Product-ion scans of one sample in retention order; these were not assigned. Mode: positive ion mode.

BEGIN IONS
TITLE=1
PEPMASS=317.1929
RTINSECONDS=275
299.1797 999
299.2042 904
167.0511 802
254.1984 694
245.2248 586
267.0797 521
226.2152 479
119.0867 455
180.0742 449
197.1364 449
271.2091 443
211.1483 437
315.3031 437
111.0435 431
161.1297 419
129.0508 413
279.2460 395
300.2580 395
END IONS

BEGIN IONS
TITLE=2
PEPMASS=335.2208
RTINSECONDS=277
333.2061 999
288.2112 604
271.2011 593
85.0257 547
317.1968 415
317.2142 380
333.2750 369
287.2023 352
145.0498 326
189.1675 291
245.1879 276
319.2244 276
269.1847 263
259.2093 232
243.2155 230
272.1730 215
149.1039 209
302.1809 209
END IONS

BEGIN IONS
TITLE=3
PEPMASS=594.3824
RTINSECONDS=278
133.0867 999
89.0586 946
193.0456 658
235.1502 508
385.0895 425
117.0884 408
592.3834 397
237.0729 389
594.3746 377
221.1293 352
225.0465 333
531.7365 333
178.1128 330
191.1271 322
228.1173 319
168.1051 316
88.0231 314
101.0570 302
END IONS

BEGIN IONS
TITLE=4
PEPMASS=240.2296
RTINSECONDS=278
240.2303 999
221.1505 122
95.0870 53
158.9959 47
135.0780 46
181.0801 36
165.1589 25
213.1607 25
195.1705 7
END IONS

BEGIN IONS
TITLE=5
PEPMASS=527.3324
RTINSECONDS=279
527.3322 999
525.3201 663
265.1618 169
133.0831 155
89.0572 144
177.1093 143
131.0843 141
244.7825 125
161.0704 119
504.6146 115
213.1472 114
431.2348 112
507.2769 112
168.1461 111
327.1966 111
261.1315 106
451.1517 97
235.1512 93
END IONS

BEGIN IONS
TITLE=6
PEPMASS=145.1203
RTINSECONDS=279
145.1198 999
127.0367 283
103.0727 269
117.0866 269
89.0582 256
END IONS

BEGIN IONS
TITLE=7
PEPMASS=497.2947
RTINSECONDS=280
163.0574 999
145.0484 361
325.1058 153
494.3999 153
495.4088 144
85.0291 139
133.0841 137
127.0357 102
257.1284 101
86.0315 93
463.3055 93
414.2445 89
355.1880 82
391.1832 82
225.9924 79
125.0963 77
336.2492 77
307.2295 76
END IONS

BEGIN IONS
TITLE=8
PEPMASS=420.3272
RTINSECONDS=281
420.3300 999
270.2427 101
252.1430 73
377.3520 68
388.0856 68
104.0661 62
373.2162 61
226.2151 61
418.3529 61
263.1076 59
371.2113 55
268.2341 50
418.2423 50
206.1401 48
159.1383 48
271.2386 48
269.2246 46
181.1211 45
END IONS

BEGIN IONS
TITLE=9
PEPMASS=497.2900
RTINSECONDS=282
145.0462 999
494.4041 647
163.0591 574
237.0747 570
177.1109 554
325.1049 477
264.9637 461
103.0726 429
263.1833 425
183.1791 417
102.0661 412
105.0681 392
85.0655 368
481.2757 348
201.1450 340
294.2186 340
254.1337 320
271.1912 320
END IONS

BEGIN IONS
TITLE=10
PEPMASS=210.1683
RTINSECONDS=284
100.0967 999
175.1495 213
193.9221 129
133.1023 91
165.1361 87
END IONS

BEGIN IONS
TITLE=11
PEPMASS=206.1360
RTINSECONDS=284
206.1350 999
189.1247 152
111.1146 140
170.1179 133
76.0751 130
188.1228 100
154.9989 32
END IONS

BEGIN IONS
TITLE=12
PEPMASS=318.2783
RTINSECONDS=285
318.2800 999
91.0532 367
255.2091 299
183.1707 223
273.2173 203
301.2072 196
256.2598 185
184.1803 125
107.0821 107
212.2291 107
299.2354 106
177.1429 105
199.1407 102
217.1365 94
136.1164 89
316.2397 89
157.0975 81
300.2950 81
END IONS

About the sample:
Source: Homo sapiens
Mass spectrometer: maXis
Preparation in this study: Skin swab extracts analysed by LC-MS/MS on a maXis qTOF instrument.
Material: skin swab extract
Study: skin swabs
MassIVE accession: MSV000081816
